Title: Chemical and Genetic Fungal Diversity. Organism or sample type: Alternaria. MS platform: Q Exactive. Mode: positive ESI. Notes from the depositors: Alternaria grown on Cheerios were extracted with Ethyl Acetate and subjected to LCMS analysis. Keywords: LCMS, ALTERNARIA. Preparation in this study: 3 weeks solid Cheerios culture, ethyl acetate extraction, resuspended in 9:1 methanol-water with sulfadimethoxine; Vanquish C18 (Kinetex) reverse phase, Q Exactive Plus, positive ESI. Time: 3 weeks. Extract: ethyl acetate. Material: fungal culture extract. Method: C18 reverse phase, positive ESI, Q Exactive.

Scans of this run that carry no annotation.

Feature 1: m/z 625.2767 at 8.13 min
625.2764, 100 / 565.2560, 46 / 566.2592, 10 / 533.2297, 3 / 314.1753, 2 / 611.2607, 2 / 347.1260, 2 / 332.1849, 1 / 583.3053, 1 / 606.2823, 1 / 287.1648, 1 / 349.1406, 1 / 95.0854, 1 / 81.0701, 1 / 69.0701, 1 / 165.0547, 1 / 198.1127, 1 / 452.1183, 1

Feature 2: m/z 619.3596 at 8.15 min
619.3607, 100 / 341.1359, 58 / 325.1409, 10 / 323.1255, 8 / 317.1234, 7 / 342.1393, 6 / 203.0317, 6 / 287.1645, 4 / 339.1203, 4 / 147.1169, 3 / 215.0559, 2 / 165.0548, 2 / 190.0236, 2 / 318.1266, 2 / 229.0473, 2 / 288.1681, 2 / 81.0701, 2 / 204.0389, 1

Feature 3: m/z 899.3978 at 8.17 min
609.2617, 100 / 465.1320, 88 / 680.3110, 82 / 412.1573, 38 / 637.2933, 27 / 610.2642, 24 / 438.1444, 22 / 681.3140, 21 / 899.3918, 15 / 421.1422, 12 / 466.1353, 12 / 440.1894, 12 / 364.0717, 11 / 442.2042, 10 / 448.1284, 9 / 485.2225, 9 / 236.0893, 9 / 483.2064, 9

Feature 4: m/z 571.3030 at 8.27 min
261.1851, 100 / 325.1411, 38 / 311.1252, 16 / 571.2995, 14 / 206.1303, 9 / 262.1886, 9 / 184.1698, 8 / 393.1695, 7 / 185.1734, 7 / 111.0441, 6 / 283.1668, 5 / 370.3589, 5 / 353.1725, 5 / 81.0700, 5 / 369.3553, 4 / 326.1439, 4 / 139.0754, 4 / 123.1169, 3

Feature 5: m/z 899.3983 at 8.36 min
609.2615, 100 / 465.1319, 92 / 680.3108, 82 / 412.1572, 39 / 637.2931, 28 / 610.2644, 24 / 438.1446, 23 / 681.3134, 21 / 421.1421, 13 / 899.3920, 13 / 440.1892, 13 / 466.1348, 12 / 364.0717, 11 / 442.2042, 10 / 448.1279, 8 / 485.2227, 8 / 483.2065, 8 / 638.2968, 8

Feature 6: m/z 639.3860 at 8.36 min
341.1358, 100 / 639.3866, 82 / 342.1392, 9 / 567.2711, 2 / 382.1621, 2

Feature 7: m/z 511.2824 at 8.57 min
511.2822, 100 / 293.1515, 12 / 334.1774, 1 / 294.1542, 1 / 368.3522, 1 / 469.3294, 1

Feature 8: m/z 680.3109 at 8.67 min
609.2615, 100 / 465.1320, 95 / 680.3107, 50 / 412.1570, 39 / 637.2931, 31 / 610.2645, 26 / 438.1443, 24 / 364.0717, 14 / 421.1422, 14 / 466.1348, 14 / 440.1892, 13 / 447.1190, 13 / 448.1279, 12 / 483.2064, 11 / 442.2043, 11 / 270.0425, 9 / 485.2234, 9 / 288.0531, 9

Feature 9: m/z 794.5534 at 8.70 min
597.4490, 100 / 220.0945, 62 / 319.2243, 50 / 794.5556, 44 / 598.4524, 25 / 184.0734, 22 / 375.3045, 9 / 320.2275, 6 / 579.4389, 6 / 81.0699, 5 / 69.0701, 5 / 251.1793, 4 / 221.0978, 4 / 95.0856, 4 / 67.0544, 3 / 420.1666, 3 / 249.1629, 3 / 195.0032, 3

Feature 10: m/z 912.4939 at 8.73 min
484.2146, 100 / 412.1572, 92 / 502.2251, 71 / 912.4944, 61 / 841.4437, 54 / 501.2177, 44 / 430.1679, 33 / 525.2416, 26 / 410.1411, 26 / 485.2197, 22 / 869.4766, 19 / 842.4469, 18 / 697.3134, 17 / 769.3870, 16 / 413.1610, 16 / 483.2068, 15 / 440.1879, 15 / 465.1325, 15

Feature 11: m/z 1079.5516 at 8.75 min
609.2614, 100 / 680.3109, 98 / 465.1319, 76 / 412.1571, 32 / 637.2934, 27 / 184.0736, 27 / 681.3147, 22 / 438.1443, 17 / 610.2642, 17 / 440.1885, 10 / 483.2069, 10 / 662.3010, 10 / 364.0716, 9 / 466.1349, 8 / 421.1425, 8 / 484.2152, 8 / 442.2036, 8 / 448.1282, 8

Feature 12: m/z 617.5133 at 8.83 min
617.5204, 100 / 81.0700, 74 / 95.0856, 72 / 339.2893, 52 / 67.0544, 47 / 109.1013, 44 / 261.2217, 40 / 335.2583, 34 / 121.1013, 34 / 69.0700, 31 / 93.0700, 30 / 287.1643, 30 / 83.0856, 29 / 135.1171, 29 / 149.1326, 28 / 123.1170, 27 / 107.0857, 27 / 599.5045, 25

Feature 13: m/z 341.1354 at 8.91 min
341.1367, 100 / 323.2369, 12 / 298.2744, 12 / 95.0856, 11 / 145.1014, 9 / 109.1013, 9 / 83.0857, 9 / 69.0700, 9 / 70.0652, 8 / 81.0701, 8 / 57.0702, 7 / 171.1167, 7 / 60.0447, 6 / 121.1013, 6 / 123.1169, 6 / 283.2055, 6 / 97.1013, 6 / 67.0545, 5

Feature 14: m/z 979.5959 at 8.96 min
979.5953, 100 / 699.3549, 45 / 537.3036, 34 / 700.3581, 8 / 817.5427, 5 / 365.1052, 5 / 538.3069, 5 / 421.1315, 3 / 306.2791, 2 / 347.0945, 2 / 203.0527, 2 / 259.0788, 2 / 818.5464, 1 / 185.0420, 1 / 575.5031, 1 / 375.2503, 1 / 307.2824, 1

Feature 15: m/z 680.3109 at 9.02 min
609.2615, 100 / 465.1320, 97 / 680.3110, 44 / 412.1570, 42 / 637.2933, 30 / 438.1444, 25 / 610.2648, 19 / 364.0717, 15 / 447.1196, 14 / 421.1425, 14 / 440.1893, 13 / 466.1348, 12 / 442.2038, 11 / 483.2071, 11 / 448.1276, 10 / 270.0423, 10 / 336.0766, 9 / 288.0530, 9

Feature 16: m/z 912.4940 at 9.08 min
484.2145, 100 / 412.1573, 90 / 912.4941, 77 / 841.4437, 67 / 502.2250, 66 / 501.2177, 47 / 430.1678, 33 / 525.2418, 25 / 410.1411, 25 / 869.4756, 22 / 842.4473, 20 / 485.2199, 19 / 697.3140, 19 / 769.3865, 17 / 483.2073, 16 / 440.1886, 16 / 465.1322, 15 / 412.2817, 13

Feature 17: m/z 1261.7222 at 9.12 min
609.2612, 100 / 680.3105, 95 / 465.1317, 76 / 637.2927, 30 / 412.1567, 29 / 681.3132, 18 / 438.1442, 16 / 610.2643, 16 / 421.1421, 10 / 440.1891, 10 / 442.2038, 8 / 466.1349, 8 / 364.0716, 7 / 483.2058, 7 / 485.2231, 6 / 662.3013, 6 / 453.1841, 6 / 463.1483, 6

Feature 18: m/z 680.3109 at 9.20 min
609.2615, 100 / 465.1319, 99 / 680.3111, 51 / 412.1570, 39 / 637.2933, 31 / 438.1445, 25 / 610.2648, 20 / 364.0717, 15 / 421.1420, 14 / 447.1192, 14 / 440.1892, 13 / 466.1343, 13 / 448.1276, 12 / 483.2068, 11 / 442.2041, 11 / 336.0761, 10 / 270.0424, 9 / 485.2233, 9

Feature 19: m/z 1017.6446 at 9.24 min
609.2614, 100 / 680.3105, 97 / 465.1318, 68 / 637.2931, 27 / 412.1570, 22 / 681.3130, 22 / 610.2641, 19 / 438.1443, 14 / 421.1411, 8 / 440.1888, 8 / 466.1348, 8 / 662.3037, 7 / 442.2035, 7 / 364.0714, 7 / 448.1282, 7 / 485.2239, 7 / 483.2058, 6 / 306.2790, 6

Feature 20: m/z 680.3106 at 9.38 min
609.2613, 100 / 465.1320, 91 / 680.3105, 52 / 412.1569, 37 / 637.2928, 28 / 438.1443, 22 / 610.2645, 21 / 447.1198, 14 / 421.1417, 14 / 364.0719, 13 / 440.1890, 12 / 466.1349, 11 / 483.2066, 10 / 442.2046, 10 / 448.1279, 10 / 336.0769, 9 / 270.0425, 9 / 485.2230, 9

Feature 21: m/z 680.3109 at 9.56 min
465.1319, 100 / 609.2615, 91 / 680.3108, 40 / 412.1569, 40 / 637.2932, 28 / 438.1444, 22 / 610.2644, 18 / 364.0720, 15 / 421.1420, 15 / 447.1193, 13 / 466.1348, 13 / 440.1894, 13 / 442.2044, 12 / 448.1274, 11 / 270.0424, 10 / 336.0764, 10 / 483.2063, 10 / 288.0527, 10

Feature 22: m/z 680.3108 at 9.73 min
465.1320, 100 / 609.2617, 85 / 680.3109, 37 / 412.1572, 35 / 637.2930, 26 / 438.1445, 22 / 610.2646, 17 / 421.1417, 14 / 364.0714, 14 / 466.1347, 13 / 440.1893, 12 / 447.1190, 12 / 442.2044, 10 / 336.0768, 9 / 270.0426, 9 / 288.0529, 9 / 483.2060, 9 / 448.1278, 8

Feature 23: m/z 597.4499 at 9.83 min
319.2245, 100 / 597.4455, 70 / 317.2091, 19 / 95.0868, 10 / 320.2278, 9 / 81.0711, 9 / 67.0554, 7 / 93.0712, 6 / 109.1013, 6 / 121.1011, 5 / 107.0855, 4 / 135.1170, 4 / 69.0710, 4 / 133.1012, 4 / 282.2802, 3 / 83.0867, 3 / 149.1325, 3 / 79.0553, 3

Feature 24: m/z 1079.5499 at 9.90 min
609.2614, 100 / 680.3109, 93 / 465.1319, 91 / 412.1569, 41 / 637.2933, 33 / 681.3140, 22 / 438.1441, 20 / 610.2648, 19 / 483.2067, 15 / 440.1897, 13 / 466.1356, 12 / 484.2151, 11 / 364.0716, 11 / 882.4522, 11 / 421.1427, 11 / 662.3000, 10 / 448.1285, 10 / 442.2042, 10

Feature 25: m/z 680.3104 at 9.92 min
465.1321, 100 / 609.2615, 81 / 412.1569, 38 / 680.3111, 34 / 637.2929, 25 / 438.1445, 22 / 610.2646, 17 / 364.0717, 14 / 421.1417, 13 / 440.1888, 12 / 466.1349, 12 / 442.2041, 11 / 447.1194, 11 / 336.0768, 9 / 270.0424, 9 / 147.1170, 8 / 288.0529, 8 / 448.1280, 8

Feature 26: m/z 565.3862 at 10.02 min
287.1643, 100 / 565.3863, 65 / 165.0547, 48 / 288.1676, 10 / 139.0392, 8 / 184.1699, 8 / 231.1016, 7 / 232.1092, 6 / 205.0862, 5 / 209.1326, 5 / 133.1013, 5 / 255.1380, 4 / 135.1169, 4 / 219.1013, 4 / 233.1172, 4 / 179.0703, 4 / 81.0700, 3 / 193.0863, 3

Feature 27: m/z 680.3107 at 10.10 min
465.1318, 100 / 609.2614, 76 / 412.1570, 34 / 680.3106, 32 / 637.2926, 23 / 438.1445, 20 / 610.2645, 16 / 421.1419, 14 / 466.1345, 13 / 364.0716, 12 / 440.1893, 11 / 442.2036, 10 / 336.0762, 10 / 447.1193, 9 / 270.0424, 9 / 288.0531, 8 / 453.1839, 8 / 448.1278, 8

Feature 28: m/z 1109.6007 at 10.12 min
465.1320, 100 / 609.2598, 97 / 501.2174, 86 / 680.3102, 76 / 412.1568, 74 / 894.4826, 60 / 912.4934, 50 / 484.2142, 43 / 430.1673, 43 / 483.2072, 37 / 637.2923, 35 / 502.2240, 29 / 438.1427, 25 / 841.4425, 23 / 823.4349, 22 / 440.1889, 22 / 895.4852, 17 / 525.2407, 17

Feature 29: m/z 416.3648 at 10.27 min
151.0753, 100 / 416.3647, 70 / 191.1068, 29 / 150.0676, 29 / 152.0827, 11 / 164.0832, 5 / 177.0910, 4 / 200.0919, 4 / 398.2690, 3 / 192.1103, 3 / 205.1224, 3 / 122.0726, 3 / 163.0753, 2 / 138.0677, 2 / 134.0964, 2 / 58.0654, 1 / 156.1019, 1 / 57.0702, 1

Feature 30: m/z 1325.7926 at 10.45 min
484.2148, 100 / 412.1570, 92 / 896.4986, 87 / 609.2987, 67 / 502.2247, 58 / 825.4481, 58 / 912.4947, 58 / 501.2177, 55 / 525.2416, 42 / 596.2547, 39 / 878.4879, 39 / 841.4423, 36 / 894.4833, 33 / 430.1681, 32 / 483.2077, 31 / 465.1317, 30 / 440.1883, 28 / 650.3243, 27

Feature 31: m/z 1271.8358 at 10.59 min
680.3104, 100 / 609.2613, 91 / 465.1317, 77 / 412.1569, 43 / 637.2928, 26 / 1074.7288, 16 / 681.3126, 15 / 438.1443, 15 / 610.2647, 13 / 1026.7064, 12 / 421.1421, 10 / 440.1888, 10 / 806.4878, 9 / 484.2149, 8 / 502.2253, 8 / 483.2072, 8 / 442.2028, 8 / 501.2197, 8

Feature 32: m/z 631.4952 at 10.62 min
474.3130, 100 / 586.4380, 56 / 530.3760, 50 / 418.2505, 39 / 475.3163, 23 / 587.4418, 16 / 362.1879, 15 / 631.4890, 15 / 531.3787, 14 / 419.2535, 8 / 57.0702, 3 / 306.1253, 3 / 319.2235, 2 / 476.3194, 2 / 588.4450, 2 / 363.1907, 2 / 282.1632, 2 / 532.3802, 2

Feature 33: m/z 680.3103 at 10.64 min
465.1319, 100 / 609.2612, 73 / 412.1569, 33 / 680.3107, 28 / 637.2927, 19 / 438.1439, 19 / 610.2643, 14 / 421.1422, 11 / 466.1349, 11 / 364.0714, 11 / 440.1901, 11 / 442.2046, 11 / 447.1193, 10 / 336.0767, 9 / 270.0422, 9 / 453.1841, 8 / 288.0529, 8 / 391.0558, 7

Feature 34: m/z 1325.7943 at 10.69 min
484.2143, 100 / 412.1572, 94 / 896.4985, 65 / 502.2239, 62 / 609.2989, 61 / 501.2174, 57 / 912.4933, 53 / 825.4485, 48 / 897.5008, 45 / 525.2413, 44 / 841.4410, 38 / 485.2197, 38 / 878.4869, 35 / 913.4958, 33 / 596.2535, 33 / 430.1684, 32 / 826.4507, 31 / 440.1897, 30

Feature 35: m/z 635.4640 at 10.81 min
635.4640, 100 / 495.4174, 39 / 163.0365, 8 / 496.4200, 8 / 69.0699, 1 / 277.2159, 1 / 95.0855, 1 / 306.2794, 1 / 83.0854, 1

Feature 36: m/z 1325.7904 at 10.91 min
896.4980, 100 / 484.2150, 100 / 412.1574, 92 / 912.4937, 78 / 609.2987, 76 / 502.2250, 63 / 825.4489, 62 / 501.2179, 61 / 841.4413, 53 / 878.4879, 52 / 525.2417, 46 / 894.4848, 45 / 596.2546, 43 / 650.3250, 36 / 430.1683, 35 / 483.2073, 33 / 465.1335, 31 / 440.1882, 29

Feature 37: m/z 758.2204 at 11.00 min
299.0618, 100 / 91.0575, 50 / 167.0555, 46 / 359.0285, 40 / 239.0951, 31 / 225.0429, 24 / 114.0735, 20 / 73.0469, 16 / 344.9764, 16 / 355.0700, 15 / 415.0365, 15 / 149.0449, 13 / 300.0625, 13 / 429.0883, 13 / 281.0505, 11 / 285.0098, 10 / 503.1080, 8 / 190.0717, 8

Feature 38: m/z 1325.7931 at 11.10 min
484.2141, 100 / 412.1571, 98 / 896.4982, 90 / 912.4934, 70 / 502.2244, 66 / 609.2988, 64 / 501.2178, 61 / 897.5009, 58 / 825.4490, 55 / 913.4959, 51 / 841.4427, 44 / 485.2200, 44 / 878.4877, 43 / 525.2415, 43 / 596.2548, 41 / 894.4838, 36 / 430.1684, 36 / 826.4522, 33

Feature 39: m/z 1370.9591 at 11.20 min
495.2657, 100 / 663.4528, 63 / 551.3287, 57 / 607.3906, 45 / 439.2029, 42 / 496.2690, 36 / 664.4562, 32 / 552.3320, 22 / 608.3941, 21 / 383.1406, 12 / 440.2064, 12 / 708.5098, 8 / 665.4597, 7 / 497.2720, 5 / 609.3963, 4 / 553.3354, 4 / 384.1439, 3 / 327.0767, 3

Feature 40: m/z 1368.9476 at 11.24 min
495.2657, 100 / 663.4528, 77 / 551.3287, 50 / 607.3907, 45 / 439.2029, 45 / 664.4562, 16 / 383.1404, 14 / 496.2688, 13 / 608.3943, 8 / 552.3322, 7 / 440.2065, 5 / 327.0770, 3 / 384.1447, 1

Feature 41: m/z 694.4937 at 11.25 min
495.2662, 100 / 439.2032, 53 / 551.3294, 50 / 663.4537, 47 / 607.3914, 45 / 383.1408, 24 / 496.2690, 18 / 664.4568, 15 / 608.3947, 13 / 552.3317, 11 / 57.0702, 8 / 440.2077, 7 / 327.0766, 5 / 384.1432, 2

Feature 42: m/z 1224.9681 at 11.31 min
306.2791, 100 / 495.2659, 55 / 324.2896, 36 / 439.2031, 29 / 551.3290, 27 / 607.3910, 24 / 663.4530, 19 / 383.1404, 13 / 307.2840, 9 / 496.2692, 8 / 282.2792, 8 / 552.3320, 5 / 608.3945, 5 / 664.4570, 4 / 327.0771, 4 / 440.2066, 4 / 562.5188, 3 / 325.2928, 3

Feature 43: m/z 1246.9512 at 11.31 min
584.5010, 100 / 685.4344, 24 / 585.5043, 18 / 686.4385, 5 / 726.4608, 2 / 328.2610, 2

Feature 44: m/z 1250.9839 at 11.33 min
306.2791, 100 / 495.2657, 70 / 439.2030, 40 / 308.2946, 32 / 324.2896, 31 / 551.3288, 30 / 607.3911, 23 / 383.1403, 18 / 663.4529, 18 / 326.3052, 12 / 496.2691, 10 / 307.2841, 9 / 327.0774, 5 / 440.2066, 5 / 552.3318, 5 / 608.3945, 4 / 664.4572, 4 / 588.5347, 3

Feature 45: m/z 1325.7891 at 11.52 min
896.4990, 100 / 412.1571, 98 / 484.2152, 98 / 912.4934, 78 / 609.2979, 75 / 825.4485, 63 / 502.2252, 61 / 501.2180, 60 / 878.4869, 47 / 841.4445, 45 / 525.2413, 43 / 894.4838, 42 / 596.2553, 38 / 495.2664, 37 / 430.1684, 36 / 650.3250, 33 / 465.1326, 33 / 440.1899, 32

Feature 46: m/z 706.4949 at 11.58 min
495.2661, 100 / 439.2032, 49 / 551.3293, 43 / 607.3914, 35 / 663.4537, 26 / 496.2694, 21 / 383.1408, 20 / 552.3320, 10 / 608.3947, 9 / 440.2071, 8 / 664.4581, 7 / 57.0703, 7 / 327.0778, 5 / 384.1437, 3 / 283.2623, 2 / 706.4843, 2

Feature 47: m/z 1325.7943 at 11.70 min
484.2146, 100 / 412.1571, 84 / 896.4982, 77 / 609.2981, 68 / 912.4933, 60 / 502.2252, 54 / 825.4504, 54 / 878.4896, 47 / 501.2182, 47 / 525.2411, 42 / 841.4445, 41 / 596.2534, 38 / 894.4822, 35 / 430.1686, 33 / 483.2069, 32 / 465.1324, 32 / 440.1877, 29 / 650.3236, 27

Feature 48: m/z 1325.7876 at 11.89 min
896.4981, 100 / 484.2147, 98 / 412.1569, 97 / 609.2985, 75 / 825.4485, 75 / 502.2247, 71 / 912.4956, 68 / 501.2183, 65 / 525.2418, 52 / 841.4435, 49 / 878.4879, 47 / 596.2546, 45 / 465.1325, 40 / 430.1681, 39 / 483.2071, 37 / 894.4801, 36 / 440.1878, 29 / 410.1415, 26

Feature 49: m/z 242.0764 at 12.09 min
200.1179, 100 / 178.9598, 32 / 201.9758, 30 / 199.1161, 22 / 106.9507, 20 / 242.0766, 15 / 114.9563, 15 / 132.9669, 10 / 201.1203, 10 / 200.2369, 7 / 155.0969, 7 / 183.0917, 4 / 226.1807, 4 / 200.8627, 4 / 57.0703, 4 / 95.0856, 4 / 144.0551, 4 / 81.0699, 4

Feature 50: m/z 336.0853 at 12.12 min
229.9594, 100 / 336.0853, 50 / 313.0692, 47 / 238.9960, 34 / 295.0583, 30 / 272.8657, 19 / 290.8761, 18 / 232.8704, 16 / 233.9907, 12 / 295.8815, 11 / 289.8792, 11 / 211.0012, 10 / 257.0067, 9 / 271.8688, 9 / 313.8921, 9 / 280.0228, 9 / 187.9853, 9 / 314.0699, 7

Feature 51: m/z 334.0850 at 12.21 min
293.0583, 100 / 270.0425, 68 / 288.0531, 67 / 334.0850, 46 / 311.0691, 22 / 294.0611, 10 / 158.9740, 9 / 252.0310, 7 / 287.0564, 7 / 271.0450, 5 / 289.0560, 5 / 176.9847, 5 / 292.0621, 4 / 319.1541, 4 / 310.0721, 3 / 269.0458, 3 / 181.9899, 3 / 257.0808, 3

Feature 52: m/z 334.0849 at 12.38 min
293.0583, 100 / 288.0530, 74 / 270.0424, 72 / 311.0688, 24 / 334.0848, 13 / 158.9739, 10 / 294.0611, 8 / 252.0310, 7 / 271.0451, 5 / 289.0561, 5 / 176.9845, 3 / 312.0711, 2 / 224.0370, 2 / 287.0569, 2
